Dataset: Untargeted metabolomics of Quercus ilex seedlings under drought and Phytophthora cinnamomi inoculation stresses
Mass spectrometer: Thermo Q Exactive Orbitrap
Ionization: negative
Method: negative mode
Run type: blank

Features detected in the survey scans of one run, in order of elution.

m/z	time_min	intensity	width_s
599.862	11.32	1.7e5	5
566.902	11.33	3.7e5	127
363.942	11.33	3.2e5	110
113.555	11.34	9.7e5	1
112.420	11.34	9.6e5	2
101.934	11.34	2.8e6	2
131.944	11.35	1.7e6	15
362.940	11.35	1.7e6	156
192.928	11.35	9.0e5	454
430.927	11.35	6.9e5	139
383.189	11.35	6.0e5	3
398.886	11.35	2.5e5	23
174.948	11.35	1.9e5	86
412.191	11.35	2.6e5	2
191.946	11.35	1.6e5	16
299.919	11.36	2.3e5	12
129.056	11.36	1.5e5	10
129.019	11.38	1.5e5	5
442.893	11.38	4.1e5	170
112.997	11.38	1.7e5	12
174.963	11.38	1.5e5	11
113.554	11.39	6.1e5	2
112.421	11.39	5.7e5	2
112.420	11.39	3.9e5	3
687.869	11.39	1.6e5	18
317.951	11.40	1.0e6	152
115.957	11.40	2.7e5	56
113.556	11.40	3.8e5	2
174.964	11.41	1.7e5	12
591.277	11.41	5.3e5	2
505.332	11.42	1.2e6	2
573.319	11.42	9.5e5	2
388.876	11.42	1.5e5	5
78.959	11.42	2.4e6	8
112.982	11.42	2.2e6	8
916.798	11.42	1.5e5	4
364.937	11.43	2.7e5	67
755.856	11.43	1.5e5	10
599.862	11.43	1.5e5	16
473.282	11.44	2.6e5	4
